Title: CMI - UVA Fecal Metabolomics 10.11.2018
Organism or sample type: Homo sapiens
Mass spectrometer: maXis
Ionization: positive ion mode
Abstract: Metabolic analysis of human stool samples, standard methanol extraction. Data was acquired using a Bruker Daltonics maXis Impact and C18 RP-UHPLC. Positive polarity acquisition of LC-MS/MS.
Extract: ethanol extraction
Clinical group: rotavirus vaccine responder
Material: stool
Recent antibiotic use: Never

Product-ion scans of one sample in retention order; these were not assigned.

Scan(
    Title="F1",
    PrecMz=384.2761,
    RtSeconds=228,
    masses=[81.0700,83.0120,83.0484,93.0691,95.0508,95.0844,107.0845,109.0977,111.0414,115.0540,123.1161,125.0929,134.0737,149.0307,151.1142,154.0973,155.0606,159.0810,163.1542,179.1083,195.1202,215.0245,223.1169,223.1416,227.1088,233.0649,247.0819,273.1876,292.1912,305.1808,307.2155,322.1360,331.2050,339.1943,341.7024,384.2731],
    heights=[21,16,13,14,10,13,16,12,11,13,10,13,10,9,9,10,11,17,12,18,10,11,10,20,10,10,10,13,9,10,9,9,9,11,12,100]
)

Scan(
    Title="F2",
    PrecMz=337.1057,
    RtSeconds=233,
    masses=[77.0068,93.0729,95.0848,105.0354,107.0849,121.1001,128.9869,131.0854,133.0984,145.0998,151.1120,156.1057,157.0996,163.0663,170.0879,179.1469,186.0174,189.0875,195.1061,195.1587,204.1439,210.1544,233.0150,237.1282,273.1609,275.2021,291.1160,304.1921,305.1786,310.9355,317.1454,317.2204,335.1924,335.2208,335.3603,337.1088],
    heights=[6,7,8,5,5,5,6,8,16,10,6,5,6,7,9,6,6,5,5,6,5,5,7,5,5,5,7,6,8,6,6,6,31,20,6,100]
)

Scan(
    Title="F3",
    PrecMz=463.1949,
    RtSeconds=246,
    masses=[85.0653,101.0996,107.0884,135.0462,137.1015,151.0736,161.1404,172.1133,180.0972,184.1141,200.1151,227.1341,239.1467,255.1638,267.0055,268.1675,275.2031,280.2637,288.1382,301.1278,373.6821,400.1248,409.2560,411.2721,425.2198,442.3104,443.2617,443.9403,445.2828,460.2437,461.1641,461.2240,461.2925,461.3553,461.3839,463.1956],
    heights=[2,2,3,2,2,2,2,2,2,2,2,2,2,3,2,2,2,3,2,2,2,2,3,2,2,2,4,2,2,2,2,2,5,3,2,100]
)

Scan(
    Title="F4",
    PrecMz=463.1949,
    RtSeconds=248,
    masses=[82.0663,83.0503,121.1036,126.0193,135.1187,143.1030,146.0966,149.0976,155.1068,159.1147,165.1299,182.0883,201.9990,205.0525,209.0819,211.1284,213.1251,220.1095,227.1215,233.1483,247.1597,253.1124,280.1873,285.8599,297.1727,317.2264,320.2111,342.9738,349.1134,352.0420,423.2410,427.2587,429.3318,461.2699,461.3457,463.1959],
    heights=[3,2,3,2,3,2,2,2,5,2,2,2,3,4,2,2,3,3,3,3,2,5,3,3,2,2,2,2,2,2,4,2,3,4,5,100]
)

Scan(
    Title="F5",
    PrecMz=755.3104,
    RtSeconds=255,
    masses=[93.0701,95.0492,117.0681,127.1107,128.0631,129.0680,143.0835,151.0772,152.1024,155.0872,157.1013,167.0847,169.1027,173.0876,197.1337,211.1309,225.1063,253.1605,271.1515,299.1425,313.1816,317.1506,389.1969,395.1926,410.2111,455.2033,474.8548,475.1737,515.2192,524.3246,575.2393,635.2708,695.2948,695.4225,753.2643,755.3115],
    heights=[5,10,6,5,7,9,6,9,4,7,6,6,6,5,5,7,7,14,11,9,9,5,5,7,4,7,4,10,9,5,11,11,12,5,7,100]
)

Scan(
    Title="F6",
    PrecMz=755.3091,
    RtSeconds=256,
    masses=[135.0784,143.0860,145.1000,176.0774,179.0934,183.1151,187.1113,195.1182,196.0999,211.1165,220.1356,220.1675,225.1001,226.1080,241.1318,253.1517,282.1535,299.1385,329.1497,335.2333,456.2143,475.1715,495.2346,515.2293,527.1501,575.2543,587.1565,635.2773,695.2922,751.4312,752.3653,753.2816,753.3187,753.3625,753.5126,755.3051],
    heights=[9,8,6,6,6,9,11,16,6,9,10,7,8,11,9,11,7,30,7,8,8,11,7,8,6,9,6,8,9,7,11,6,9,8,6,100]
)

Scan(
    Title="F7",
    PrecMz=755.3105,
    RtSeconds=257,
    masses=[77.0366,91.0571,96.0895,117.0720,119.0889,121.0637,129.0695,131.0899,135.0825,159.0822,160.0404,161.0998,166.0763,167.0766,169.1005,180.0941,195.0403,211.1297,216.0972,237.1522,241.1352,253.1587,299.1400,329.1837,367.2014,395.1893,409.1527,451.2216,453.1976,455.2054,475.1743,515.2408,575.2478,753.4209,753.4606,755.3062],
    heights=[10,10,9,16,17,20,12,9,28,13,9,11,10,18,9,9,9,11,14,10,11,14,33,9,11,10,11,9,11,27,11,12,9,13,19,100]
)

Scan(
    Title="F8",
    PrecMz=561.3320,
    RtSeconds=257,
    masses=[83.0857,93.0736,95.0832,97.0660,107.0871,119.0893,121.0615,124.0862,125.0969,159.1150,163.1256,169.1090,173.1060,177.1330,187.1083,188.1172,195.1169,213.1114,219.1276,227.1297,231.0922,231.1244,234.1274,293.1698,318.2728,363.2175,373.2387,387.2454,401.2184,447.2672,524.3276,525.3010,541.0533,541.3156,559.3353,561.3388],
    heights=[26,23,36,18,26,29,23,28,18,34,24,18,23,18,29,19,18,26,20,54,18,30,18,18,20,28,36,19,42,24,19,22,18,23,39,100]
)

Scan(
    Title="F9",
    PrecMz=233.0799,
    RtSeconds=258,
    masses=[81.0704,138.0328,152.0595,153.0391,158.0604,167.0288,168.0358,168.9756,171.1150,173.1381,173.9487,182.0103,184.0950,192.0209,195.0468,203.0987,215.1168,215.1790,224.1214,225.1644,233.0816],
    heights=[5,9,7,7,9,6,8,3,7,3,7,5,8,7,7,7,10,7,4,5,100]
)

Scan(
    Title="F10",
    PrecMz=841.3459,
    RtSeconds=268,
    masses=[81.0697,107.0906,111.0842,130.0696,131.0872,135.0721,143.0842,147.1199,161.0964,169.0981,181.0481,183.1098,185.0993,191.1177,195.0346,209.1324,217.1211,237.1426,252.1707,279.1723,353.0762,397.3071,399.2300,421.1779,451.2637,461.2419,465.3246,541.2520,601.2754,602.2644,643.2337,661.2751,661.3090,721.3112,782.3342,841.3478],
    heights=[5,5,9,6,7,5,14,7,6,7,5,6,5,6,6,7,6,7,7,6,6,5,5,6,5,5,5,13,14,7,6,8,5,11,9,100]
)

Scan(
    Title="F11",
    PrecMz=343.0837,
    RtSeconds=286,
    masses=[77.0388,95.0495,105.0332,106.0361,149.0607,238.9988,265.0110,267.0163,283.0290,285.0285,287.0227],
    heights=[7,5,100,6,68,4,5,8,22,11,4]
)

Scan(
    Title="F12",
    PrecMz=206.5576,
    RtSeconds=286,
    masses=[77.0369,95.0526,105.0331,106.0392,109.1019,117.0008,126.9864,129.0901,136.0753,143.0021,147.9809,155.0013,160.9914,171.0017,173.1392,179.0018,179.1214,182.9927,196.9529,197.0164,198.0176,204.0538],
    heights=[15,10,100,20,7,15,4,6,6,8,5,4,30,6,5,24,6,7,5,21,9,12]
)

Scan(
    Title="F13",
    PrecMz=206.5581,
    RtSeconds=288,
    masses=[77.0336,81.0350,84.9610,94.0654,95.0482,99.9953,105.0346,106.0416,114.0346,116.0624,117.0053,118.9403,141.0955,148.0896,150.9797,160.9904,164.0983,165.9939,170.0881,173.0307,176.9862,179.0031,188.0577,189.0669,190.0762,195.9757,196.1232,197.0130,197.2156,199.0430],
    heights=[8,7,8,5,12,8,100,7,6,7,10,7,9,8,6,51,10,7,10,7,7,28,4,6,7,8,10,55,9,8]
)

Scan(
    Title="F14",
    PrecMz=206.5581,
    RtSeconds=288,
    masses=[105.0341,106.0389,112.9675,119.0867,120.0908,136.0308,143.0519,143.9993,149.1000,150.1308,152.0827,160.9900,162.9819,163.0883,163.1100,167.0144,178.9956,181.9660,184.9850,196.1211,197.0112],
    heights=[100,14,14,10,8,10,5,15,5,9,13,21,7,4,7,9,12,6,5,9,18]
)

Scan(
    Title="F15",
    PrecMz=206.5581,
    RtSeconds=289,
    masses=[77.0367,79.0540,83.0853,95.0488,97.9681,97.9931,105.0030,105.0331,106.0372,119.0021,125.0844,125.9841,131.0046,142.0583,143.9951,149.0096,160.9923,179.0014,181.0300,183.0078,189.0289,195.0485,196.1244,197.0111,204.0589],
    heights=[18,4,6,12,6,6,4,100,20,11,4,6,6,7,5,5,19,36,5,5,5,6,7,37,12]
)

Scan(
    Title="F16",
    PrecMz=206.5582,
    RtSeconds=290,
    masses=[77.0403,95.0486,97.9620,102.0005,105.0332,106.0371,118.9393,137.0594,160.9939,162.9806,179.0017,182.9381,185.0603,196.1041,197.0093,199.0661,200.9861,204.0554],
    heights=[7,4,4,6,100,8,5,5,11,6,7,6,5,5,21,6,4,8]
)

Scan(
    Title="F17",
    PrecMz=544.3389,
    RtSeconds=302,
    masses=[89.0603,99.0420,99.0855,102.0471,107.0701,111.1216,135.1442,139.1114,149.1330,150.9425,155.0588,184.0763,191.0141,193.1262,199.1530,210.0336,231.1455,259.1185,261.1007,273.2446,277.1474,279.2357,291.1900,293.2141,311.1257,326.1519,337.1035,338.1057,357.2495,365.2076,377.1924,378.8505,385.3086,483.2343,541.2762,544.3385],
    heights=[34,32,32,29,30,31,28,75,29,31,36,96,35,36,29,45,32,37,28,31,33,33,70,32,28,34,82,44,50,36,30,33,55,29,39,100]
)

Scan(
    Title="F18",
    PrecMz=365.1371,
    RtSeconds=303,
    masses=[95.0850,105.0699,107.0874,115.0767,135.0379,137.0622,143.0868,156.9273,156.9820,161.0977,173.0961,174.0412,183.1043,197.0863,209.1227,211.1515,218.9469,221.1270,228.9313,237.2283,239.0653,240.2346,243.1399,247.0800,250.0845,262.1627,275.2484,287.1957,309.1503,329.2061,331.2283,332.2534,341.1415,348.2716,362.0417,365.1351],
    heights=[13,18,14,15,10,13,7,7,18,12,12,9,9,10,21,14,7,14,9,10,8,15,8,14,9,8,14,9,8,9,7,9,12,10,14,100]
)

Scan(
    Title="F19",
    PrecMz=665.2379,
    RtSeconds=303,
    masses=[89.0598,337.1076,338.1074,351.1233,352.1235],
    heights=[5,69,10,100,16]
)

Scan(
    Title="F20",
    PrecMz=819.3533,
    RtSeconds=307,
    masses=[123.0766,133.0871,143.0890,155.0842,171.0859,179.1014,183.1148,191.1103,205.0865,227.1261,265.0939,281.1109,307.1205,309.1628,315.1083,316.2324,329.0925,359.0086,400.1532,459.2336,460.2362,515.3070,519.2470,520.2569,579.2631,580.2704,639.2993,699.3099,759.3248,815.4197,815.4856,815.7987,816.1289,816.8093,817.4421,819.3548],
    heights=[7,9,7,11,8,13,50,8,9,11,8,7,10,8,9,7,7,8,7,16,11,9,11,14,9,21,7,11,8,7,16,18,10,8,8,100]
)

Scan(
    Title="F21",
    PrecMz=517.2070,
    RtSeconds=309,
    masses=[105.0339,113.0608,149.0605,150.0646,193.0891,194.0921],
    heights=[17,5,100,10,16,4]
)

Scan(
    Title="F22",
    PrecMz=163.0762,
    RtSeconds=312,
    masses=[77.0406,81.0356,105.0351,106.0386,107.0556,118.9707,121.0330,123.0449,124.0085,126.9664,143.9585,163.0782],
    heights=[13,11,100,11,12,7,7,9,8,9,10,99]
)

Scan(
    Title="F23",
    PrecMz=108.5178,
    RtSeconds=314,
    masses=[77.9991,86.0034,87.0048,88.0031,92.0502,93.0670,96.0100,96.1271,105.0170],
    heights=[21,10,100,6,8,10,37,4,9]
)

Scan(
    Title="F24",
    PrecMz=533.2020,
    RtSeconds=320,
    masses=[97.1021,105.0328,163.0750,179.0033,197.0106,215.0232,357.2328,362.1274,363.1458,364.1269,503.1464,504.1501,531.2899,531.3653],
    heights=[5,30,14,4,8,5,5,100,6,4,10,5,7,11]
)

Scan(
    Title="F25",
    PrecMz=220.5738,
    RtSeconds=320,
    masses=[77.0384,84.8889,95.0458,105.0336,106.8657,110.8496,137.9297,138.0662,153.9840,160.9930,165.0563,179.0055,197.0156,209.0627,212.9835,215.0263,218.0730],
    heights=[4,4,8,100,4,5,4,4,5,23,8,16,10,4,4,18,5]
)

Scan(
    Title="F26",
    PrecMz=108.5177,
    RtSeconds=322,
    masses=[77.9982,82.9979,86.9568,87.0048,87.0263,87.0732,90.0741,93.0212,96.0111,97.0323],
    heights=[19,12,27,100,6,5,19,14,46,15]
)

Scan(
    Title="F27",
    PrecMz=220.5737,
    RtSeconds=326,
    masses=[77.0392,105.0327,106.0375,108.9731,116.9986,160.9919,163.0731,164.9859,178.9987,182.9724,197.0156,210.9956,215.0224,219.0233],
    heights=[20,100,9,4,6,11,8,4,10,8,30,7,28,4]
)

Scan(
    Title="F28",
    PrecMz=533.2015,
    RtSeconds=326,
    masses=[105.0336,106.0376,160.9908,163.0764,179.0032,197.0137,215.0237,301.1113,362.1295,363.1312,503.1399,521.1529],
    heights=[45,5,7,29,7,11,5,14,100,11,12,5]
)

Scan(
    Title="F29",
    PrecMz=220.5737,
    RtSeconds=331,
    masses=[77.0368,95.0499,105.0335,106.0369,117.0015,160.9907,163.0757,165.9946,179.0035,182.9863,197.0166,209.0623,215.0223,216.0222],
    heights=[14,8,100,8,6,15,16,5,24,4,17,8,36,4]
)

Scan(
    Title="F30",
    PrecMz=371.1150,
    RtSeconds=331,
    masses=[77.0389,105.0338,106.0382,163.0761,164.0808,341.0354],
    heights=[8,100,9,61,7,4]
)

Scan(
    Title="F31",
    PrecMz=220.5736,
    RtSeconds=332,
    masses=[77.0385,105.0336,106.0356,117.0016,145.0004,160.9911,163.0758,179.0045,180.0033,197.0139,198.0195,209.0605,215.0265],
    heights=[12,100,7,6,5,17,25,9,5,13,4,6,16]
)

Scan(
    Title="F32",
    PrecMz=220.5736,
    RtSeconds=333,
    masses=[77.0384,81.0318,95.0486,102.9659,105.0335,106.0351,160.9928,163.0749,179.0015,180.0076,197.0132,209.0674,212.9854,215.0253],
    heights=[7,4,8,4,100,9,14,21,10,5,24,8,5,14]
)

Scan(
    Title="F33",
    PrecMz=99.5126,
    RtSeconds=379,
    masses=[75.9302,93.9904,96.0121,96.9160,97.0094,98.0001],
    heights=[10,20,27,26,100,19]
)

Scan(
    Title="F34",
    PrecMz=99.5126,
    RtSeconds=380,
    masses=[75.9448,78.9986,83.9980,84.9460,84.9945,87.0038,88.0040,88.0248,91.0122,92.9521,96.0082,97.0106,97.0276,98.0085],
    heights=[8,36,11,10,12,10,100,10,8,8,21,86,24,45]
)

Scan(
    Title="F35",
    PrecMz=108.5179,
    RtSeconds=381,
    masses=[77.0003,77.9958,78.9989,80.0568,85.0069,87.0049,94.9987,95.0119,96.0081,97.0112,98.0146,98.9961,105.0128],
    heights=[21,16,22,13,20,73,18,17,100,42,27,6,57]
)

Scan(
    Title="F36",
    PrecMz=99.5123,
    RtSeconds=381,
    masses=[78.9979,85.0216,87.0041,88.0039,96.0090,97.0095],
    heights=[51,7,18,18,14,100]
)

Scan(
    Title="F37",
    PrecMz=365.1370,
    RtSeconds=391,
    masses=[85.1013,86.0572,99.1182,116.9761,128.9737,142.9628,144.9490,152.9990,160.9994,162.9882,168.0209,168.0912,174.9892,187.0253,188.9999,198.9993,203.0180,205.0938,209.0159,211.0304,217.0378,228.8006,279.1722,291.2314,303.1437,304.1445,316.8503,318.1630,326.1949,332.1645,339.1275,339.1667,341.8232,345.1349,349.3213,365.1409],
    heights=[8,4,4,8,4,6,4,7,5,5,4,4,11,4,4,8,7,5,5,4,5,4,4,6,6,6,4,4,5,4,4,9,4,4,6,100]
)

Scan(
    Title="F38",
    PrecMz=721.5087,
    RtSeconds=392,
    masses=[95.0852,105.0699,110.1051,120.0954,133.0925,140.0779,147.1181,156.0914,163.0481,166.0927,193.1203,203.0295,227.1091,227.1328,243.9291,259.1730,283.0406,290.8538,323.0903,386.8516,391.2309,393.2411,399.2444,405.2191,424.1882,424.2695,435.2696,463.2678,680.2344,693.4048,703.4528,717.5748,718.4609,719.4400,719.6967,721.5087],
    heights=[5,3,2,2,2,2,2,2,3,2,2,2,3,4,2,2,2,2,2,2,2,2,2,2,2,3,2,2,3,2,2,2,3,3,2,100]
)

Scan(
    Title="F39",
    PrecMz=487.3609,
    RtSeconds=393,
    masses=[114.0545,123.1196,128.0624,133.0872,133.1083,149.0607,165.1282,170.0599,175.0346,181.1250,185.0430,187.1450,189.1058,191.1456,199.1461,204.1840,205.0750,243.1522,292.1478,307.1566,324.2263,351.0702,387.1627,407.3122,411.2939,424.3572,429.3257,431.8793,438.8606,441.3350,444.9183,467.2848,485.1151,485.3299,485.3465,487.3593],
    heights=[3,3,3,5,3,3,3,4,3,5,3,3,4,4,4,4,4,4,4,4,5,4,4,3,3,3,3,3,3,3,3,3,40,9,10,100]
)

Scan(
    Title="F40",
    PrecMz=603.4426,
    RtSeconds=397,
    masses=[80.0547,86.1003,111.0804,112.0184,119.0861,137.0521,139.0591,165.0915,177.1559,180.0997,181.0169,202.9956,209.1163,209.1611,211.0949,230.0830,233.0385,233.0820,275.1616,283.0219,301.9819,319.2262,384.9604,401.2314,429.2649,438.2806,462.3728,472.8990,483.3007,516.6133,585.3443,586.2613,595.3479,601.3385,601.3987,603.4448],
    heights=[6,4,4,3,3,3,3,4,4,3,4,3,4,4,3,3,3,3,3,4,4,3,4,4,3,4,3,3,3,4,4,4,4,4,6,100]
)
